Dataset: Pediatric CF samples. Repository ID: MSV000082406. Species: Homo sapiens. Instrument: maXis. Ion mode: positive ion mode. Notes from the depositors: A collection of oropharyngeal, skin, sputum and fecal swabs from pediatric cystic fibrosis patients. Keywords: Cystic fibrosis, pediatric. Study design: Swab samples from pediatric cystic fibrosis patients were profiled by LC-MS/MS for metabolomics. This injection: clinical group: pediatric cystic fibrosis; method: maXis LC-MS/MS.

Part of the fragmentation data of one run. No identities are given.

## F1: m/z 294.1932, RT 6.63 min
strong (>30%): 95.080 112.024 130.996 149.008 167.018 183.171 223.046 257.140 257.208 275.149

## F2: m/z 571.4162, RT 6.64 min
strong (>30%): 297.201
medium (5-30%): 112.024 203.108 223.046 294.193 294.695 298.204 331.174 349.189

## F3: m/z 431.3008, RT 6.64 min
strong (>30%): 112.025 203.108 223.046 294.193 331.178 349.188
medium (5-30%): 98.980 149.011 275.151 294.694

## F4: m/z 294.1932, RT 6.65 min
strong (>30%): 130.999 149.008 167.019 223.046 257.207 275.150
medium (5-30%): 95.081 112.025 201.183 257.138

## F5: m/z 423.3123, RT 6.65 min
strong (>30%): 207.069 208.068 315.201 333.210
medium (5-30%): 104.036 180.986 183.171 195.120 316.203 389.234

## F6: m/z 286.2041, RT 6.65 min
strong (>30%): 177.058 207.072 277.183
medium (5-30%): 115.022 133.031 151.040 152.045 153.041 208.071 278.187

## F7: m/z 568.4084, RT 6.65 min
strong (>30%): 294.192 297.201
medium (5-30%): 203.108 294.694 295.219 298.203 337.102

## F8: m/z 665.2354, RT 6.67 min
strong (>30%): 337.103 351.118
medium (5-30%): 338.105 345.179 352.121
weak (<5%): 353.125

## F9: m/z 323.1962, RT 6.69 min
strong (>30%): 109.001 136.996
medium (5-30%): 155.007

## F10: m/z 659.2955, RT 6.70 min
strong (>30%): 345.180
medium (5-30%): 149.057 163.070 289.116 333.197 337.101 346.183 351.119 365.133
weak (<5%): 331.193

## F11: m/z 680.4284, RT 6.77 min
strong (>30%): 337.102 365.134
medium (5-30%): 133.082 177.108 291.228 338.107 366.137 367.139
weak (<5%): 247.202

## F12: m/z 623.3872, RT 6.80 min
strong (>30%): 133.082 177.108 337.101
medium (5-30%): 166.087 221.136 247.203 291.229 338.105 407.199 451.229

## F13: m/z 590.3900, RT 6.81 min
strong (>30%): 133.082 177.109 247.203 291.229 307.092
medium (5-30%): 89.055 121.061 165.087 221.136 451.227

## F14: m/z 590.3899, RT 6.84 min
strong (>30%): 133.082 177.109 247.202 291.228
medium (5-30%): 89.055 147.078 165.087 221.135 495.257 588.406

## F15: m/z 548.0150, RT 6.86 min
strong (>30%): 89.055 121.060 133.082 177.109 247.203 291.229 451.228
medium (5-30%): 221.136 407.204 495.254

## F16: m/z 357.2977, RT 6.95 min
strong (>30%): 105.029 163.073
medium (5-30%): 91.051 93.065 97.060 107.083 121.097 135.115 149.128 265.252

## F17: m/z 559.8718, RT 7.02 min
strong (>30%): 89.055 121.060 133.082 177.109 209.114 247.201 291.229
medium (5-30%): 163.070 165.087 292.234

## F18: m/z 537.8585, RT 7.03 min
strong (>30%): 105.030 133.082 163.071 177.109 247.202 291.229 354.137 363.128 364.124 487.158

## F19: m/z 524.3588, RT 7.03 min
strong (>30%): 105.030 133.081 163.071 354.138 487.157 488.160
medium (5-30%): 177.108 291.228 355.137 489.158

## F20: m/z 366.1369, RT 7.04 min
strong (>30%): 105.029 366.137
medium (5-30%): 86.090 106.035 163.073 243.093 350.340 364.273
weak (<5%): 215.025 309.257

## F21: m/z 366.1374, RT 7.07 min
strong (>30%): 105.029 243.093 366.139
medium (5-30%): 106.033 121.097 149.135 163.045 163.073 219.013 251.178

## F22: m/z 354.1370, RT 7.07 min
strong (>30%): 105.029 163.071
medium (5-30%): 106.032 164.076 199.042 303.070 343.098
weak (<5%): 325.090

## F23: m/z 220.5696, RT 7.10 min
strong (>30%): 105.029 197.009 215.020
medium (5-30%): 160.987 178.999 202.012 216.022
weak (<5%): 129.065 199.042 217.023

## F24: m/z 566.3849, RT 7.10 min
strong (>30%): 165.088
medium (5-30%): 89.055 133.080 149.055 163.072 166.092 205.119 227.195 427.352 563.855

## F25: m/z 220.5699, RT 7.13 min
strong (>30%): 105.029 197.008 215.019
medium (5-30%): 105.061 106.032 160.989 184.001 199.041 202.012 216.025

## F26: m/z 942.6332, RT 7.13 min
strong (>30%): 133.081 291.231 942.637
medium (5-30%): 163.070 177.110 365.136 525.231 604.258 925.590 926.618

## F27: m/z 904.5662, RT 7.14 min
strong (>30%): 427.356 904.565
medium (5-30%): 89.054 133.083 165.092 177.105 365.138 549.379 662.278 684.811

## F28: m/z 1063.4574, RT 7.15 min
strong (>30%): 721.307 722.310 739.322
medium (5-30%): 365.131 723.318 740.321 741.323 1059.696 1060.699 1061.704

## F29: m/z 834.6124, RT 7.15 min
strong (>30%): 133.083 177.110 227.198 365.133 817.577 831.486 834.619
medium (5-30%): 131.064 832.493 832.595

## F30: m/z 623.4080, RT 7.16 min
strong (>30%): 365.134
medium (5-30%): 165.089 366.138 620.406
weak (<5%): 367.141

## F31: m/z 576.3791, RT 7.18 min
strong (>30%): 365.134 576.378
medium (5-30%): 133.083 366.141 573.340 573.396 574.404
weak (<5%): 234.081 337.105 375.196

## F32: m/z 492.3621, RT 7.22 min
strong (>30%): 133.081 177.109 489.325
medium (5-30%): 89.054 155.095 163.075 183.209 219.119 365.125 397.238

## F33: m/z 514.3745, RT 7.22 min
strong (>30%): 89.056 133.082 177.110
medium (5-30%): 105.029 163.074 221.136 239.146 362.123 495.391 503.137

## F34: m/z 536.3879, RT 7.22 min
strong (>30%): 133.082 163.072 177.107 362.125
medium (5-30%): 89.056 241.216 301.109 333.177 365.131 503.137

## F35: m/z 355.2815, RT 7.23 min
strong (>30%): 105.030 337.202
medium (5-30%): 81.066 97.098 163.073 185.122 307.192 319.200 321.226 338.204

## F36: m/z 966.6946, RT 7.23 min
strong (>30%): 133.082 177.109 966.692
medium (5-30%): 165.090 265.166 309.271 315.286 365.138 949.670 950.667

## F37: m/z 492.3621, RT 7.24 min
strong (>30%): 89.054 133.084 177.111
medium (5-30%): 107.080 178.115 221.134 239.144 371.181 399.268 481.262

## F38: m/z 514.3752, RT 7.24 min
strong (>30%): 133.081 177.107
medium (5-30%): 89.056 144.074 175.091 221.135 301.112 309.188 362.126 495.395

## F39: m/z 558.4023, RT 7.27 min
strong (>30%): 133.083 149.055 163.073 177.109 365.159
medium (5-30%): 89.056 175.094 183.208 193.082 221.134

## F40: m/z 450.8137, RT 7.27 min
strong (>30%): 89.056 133.082 169.046 177.111 241.210 275.162 283.093 399.253 417.264 431.274

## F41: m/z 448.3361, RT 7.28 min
strong (>30%): 133.082 151.073 169.045 177.108 235.167 333.183 399.250 417.260 431.275
medium (5-30%): 141.049

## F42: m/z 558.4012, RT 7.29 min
strong (>30%): 133.081 149.057 163.072 177.108 193.082 337.103 365.156
medium (5-30%): 221.137 261.103 307.114

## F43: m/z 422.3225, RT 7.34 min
strong (>30%): 275.152 422.320
medium (5-30%): 85.022 140.069 152.993 180.987 257.139 323.250 367.133 420.278

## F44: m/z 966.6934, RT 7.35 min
strong (>30%): 133.082 177.108 966.691
medium (5-30%): 117.086 183.209 221.135 271.259 315.288 358.230 949.663

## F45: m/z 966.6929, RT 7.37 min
strong (>30%): 133.082 177.109 966.692
medium (5-30%): 89.057 183.210 221.134 271.260 315.286 949.659 950.680

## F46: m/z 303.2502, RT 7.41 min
strong (>30%): 93.065 95.080 109.096
medium (5-30%): 79.052 96.083 103.078 123.114 193.193 211.202 285.238

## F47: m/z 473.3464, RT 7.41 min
strong (>30%): 217.124 223.046 322.225
medium (5-30%): 303.180 322.726 359.207 377.220 471.139 471.346 473.340

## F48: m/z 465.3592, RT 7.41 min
strong (>30%): 207.067 343.230 463.301
medium (5-30%): 208.071 209.135 211.199 314.235 314.738 344.229 361.239

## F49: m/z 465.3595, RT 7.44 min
strong (>30%): 207.068 209.136 314.237 343.231 463.300
medium (5-30%): 208.069 209.066 210.137 344.235 361.244

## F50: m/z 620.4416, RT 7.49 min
strong (>30%): 319.222 323.253 620.440
medium (5-30%): 320.225 324.256

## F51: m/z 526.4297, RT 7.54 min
strong (>30%): 89.055 133.082 177.109 184.070 327.199
medium (5-30%): 183.205 239.148 283.172 315.288 509.402

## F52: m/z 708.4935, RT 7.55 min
strong (>30%): 708.494
medium (5-30%): 365.133
weak (<5%): 409.164

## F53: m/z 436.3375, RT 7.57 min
strong (>30%): 436.337
medium (5-30%): 89.053 133.082 154.081 239.146 323.251
weak (<5%): 151.091 177.109 303.178 418.325

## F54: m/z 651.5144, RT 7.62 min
strong (>30%): 323.253 351.249
medium (5-30%): 321.239 324.257 325.233 337.102 352.252
weak (<5%): 338.105

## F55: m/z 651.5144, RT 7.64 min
strong (>30%): 323.253 337.102 351.248
medium (5-30%): 321.236 324.257 325.232 338.104 352.250 359.262 649.205

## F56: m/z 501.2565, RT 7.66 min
strong (>30%): 445.193 501.255
medium (5-30%): 215.042 343.124 345.141 371.119 399.187 401.203 427.180 446.193

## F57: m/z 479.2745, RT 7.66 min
strong (>30%): 136.996 219.002
medium (5-30%): 89.054 133.081 177.110 191.007 200.991 237.012 283.172 293.076

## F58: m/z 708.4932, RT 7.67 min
strong (>30%): 708.493
medium (5-30%): 365.134 366.140 501.258
weak (<5%): 184.068 337.113 393.166 705.452 705.500 706.504

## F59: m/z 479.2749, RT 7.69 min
strong (>30%): 89.055 133.082 136.996 177.109 219.002 283.173
medium (5-30%): 191.006 195.117 239.143 465.375

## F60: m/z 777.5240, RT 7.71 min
strong (>30%): 355.280 445.231
medium (5-30%): 356.284 446.233
weak (<5%): 447.237

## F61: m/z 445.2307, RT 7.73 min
strong (>30%): 443.332
medium (5-30%): 179.065 259.031 315.095 333.105 389.167 445.229
weak (<5%): 287.099

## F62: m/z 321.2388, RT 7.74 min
strong (>30%): 89.019 99.002
medium (5-30%): 117.012 145.080 165.039 167.041 247.044
weak (<5%): 71.010 91.030 163.022

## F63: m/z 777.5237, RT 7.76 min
strong (>30%): 355.279 445.230
medium (5-30%): 356.283 446.234
weak (<5%): 389.168

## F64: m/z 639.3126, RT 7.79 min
strong (>30%): 325.196 337.103
medium (5-30%): 321.237 326.199 338.107

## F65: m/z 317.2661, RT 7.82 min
strong (>30%): 105.029 149.056
medium (5-30%): 81.064 89.018 95.080 106.034 110.100 117.065 150.062 155.144

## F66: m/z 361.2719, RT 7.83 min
strong (>30%): 105.029 163.073
medium (5-30%): 95.081 105.069 106.033 119.082 145.096
weak (<5%): 106.068

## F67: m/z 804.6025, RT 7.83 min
strong (>30%): 133.084 177.108 184.071 445.230 787.574 804.601
medium (5-30%): 117.086 197.223 265.157 425.266

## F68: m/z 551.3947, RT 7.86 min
strong (>30%): 374.256 374.759
medium (5-30%): 163.070 167.019 197.117 243.142 337.206 355.216 375.259 393.229

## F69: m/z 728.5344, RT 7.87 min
strong (>30%): 374.256 377.264
medium (5-30%): 374.757 375.257 378.268

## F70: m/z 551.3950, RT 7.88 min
strong (>30%): 374.256 374.757
medium (5-30%): 133.082 163.072 243.140 261.104 311.250 375.257 393.230 549.363

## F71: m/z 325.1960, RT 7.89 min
strong (>30%): 186.219
medium (5-30%): 184.203 187.223

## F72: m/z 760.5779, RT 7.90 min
strong (>30%): 133.082 177.108 184.069 337.105 402.264 445.231 451.269 760.575
medium (5-30%): 403.268 446.230

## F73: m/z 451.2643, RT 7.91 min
strong (>30%): 451.265
medium (5-30%): 395.199
weak (<5%): 89.054 95.080 103.033 105.032 133.081 149.058 317.197 449.262

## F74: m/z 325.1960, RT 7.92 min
strong (>30%): 186.217
medium (5-30%): 184.203 187.221

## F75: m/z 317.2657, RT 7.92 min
strong (>30%): 105.029 149.056
medium (5-30%): 77.033 95.081 106.030 150.059 212.101 217.068 260.117
weak (<5%): 145.061

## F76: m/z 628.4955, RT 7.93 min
strong (>30%): 133.080 149.056 163.073 177.109 261.109 325.196 337.102 409.123 413.375 507.201

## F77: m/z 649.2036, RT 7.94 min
strong (>30%): 337.102 649.203
medium (5-30%): 149.056 527.171
weak (<5%): 105.029 150.059 305.247 338.109 365.135 647.436

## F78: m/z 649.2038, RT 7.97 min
strong (>30%): 337.103 649.202
medium (5-30%): 149.055 338.108 365.135
weak (<5%): 527.164 647.413

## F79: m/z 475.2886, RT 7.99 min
strong (>30%): 141.015 159.026 169.010 187.020
medium (5-30%): 123.002 142.018 150.999 215.018 225.070 473.324

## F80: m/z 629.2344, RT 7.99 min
strong (>30%): 629.234
medium (5-30%): 133.082 177.108 261.108 325.199 337.105 338.107 409.124 410.127 507.196

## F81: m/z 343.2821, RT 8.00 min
strong (>30%): 105.029 163.071
medium (5-30%): 93.063 95.082 107.082 109.097 121.096 135.114 149.130 283.257

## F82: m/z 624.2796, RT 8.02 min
strong (>30%): 163.072 337.102
medium (5-30%): 105.029 164.075 311.254 338.105

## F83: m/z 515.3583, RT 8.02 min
strong (>30%): 515.358
medium (5-30%): 257.236 397.274 400.284 411.284 439.284 483.346 497.365 513.358
weak (<5%): 109.019

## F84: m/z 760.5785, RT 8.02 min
strong (>30%): 133.082 184.070 283.258 337.099 403.273 407.180
medium (5-30%): 177.108 445.232 449.245 760.586

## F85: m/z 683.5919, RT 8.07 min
strong (>30%): 132.098 342.299
medium (5-30%): 86.090 296.292 324.286 337.100 338.105 343.303 365.132 366.136

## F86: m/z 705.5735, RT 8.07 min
strong (>30%): 364.280 365.135
medium (5-30%): 184.070 365.284 366.140 703.467
weak (<5%): 363.245 377.266

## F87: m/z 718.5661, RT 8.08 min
strong (>30%): 166.083 337.104 364.280 365.131 377.264 407.181
medium (5-30%): 120.076 365.282 375.156 378.267

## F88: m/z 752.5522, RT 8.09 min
strong (>30%): 166.082 377.266 398.266
medium (5-30%): 120.076 365.133 375.155 376.283 399.268 403.281 407.182

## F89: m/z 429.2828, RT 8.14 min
strong (>30%): 125.092 151.071 179.067 197.078 225.071
medium (5-30%): 107.083 120.076 161.057 207.060 427.278

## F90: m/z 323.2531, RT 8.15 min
strong (>30%): 95.082 186.217 267.158
medium (5-30%): 91.053 105.030 121.098 128.069 149.093 149.131 184.203

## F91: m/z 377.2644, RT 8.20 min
strong (>30%): 120.077
medium (5-30%): 105.024 107.078 118.083 156.984 166.082 167.086 207.138 230.160 260.192

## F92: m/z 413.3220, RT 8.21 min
strong (>30%): 413.319
medium (5-30%): 81.074 104.045 133.028 150.053 159.116 163.140 177.122 209.008 411.357

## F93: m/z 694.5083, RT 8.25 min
strong (>30%): 307.261 353.265 365.132 365.265
medium (5-30%): 177.107 308.266 366.270 691.526 692.428 692.937

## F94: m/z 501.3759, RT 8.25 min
strong (>30%): 499.375 501.377
weak (<5%): 498.343

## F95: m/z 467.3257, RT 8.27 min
strong (>30%): 159.088 188.068
medium (5-30%): 118.061 130.060 144.075 146.057 189.068 205.094 465.341
weak (<5%): 132.078

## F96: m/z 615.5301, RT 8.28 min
strong (>30%): 615.531
medium (5-30%): 133.081 305.242 333.277 365.125 612.413 613.409
weak (<5%): 175.140 269.249 283.152

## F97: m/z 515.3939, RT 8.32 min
strong (>30%): 350.256 350.759
medium (5-30%): 223.048 231.140 240.152 331.215 351.260 371.258 387.241 513.355

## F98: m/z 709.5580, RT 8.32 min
strong (>30%): 353.263 379.280
medium (5-30%): 354.268 380.282

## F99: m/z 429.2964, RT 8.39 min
strong (>30%): 120.077
medium (5-30%): 103.050 121.081 131.047 166.082
weak (<5%): 93.072 105.065 149.056

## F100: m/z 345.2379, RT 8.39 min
strong (>30%): 105.029
medium (5-30%): 81.064 91.047 95.081 106.033 109.095 159.078 163.063 313.260 345.241
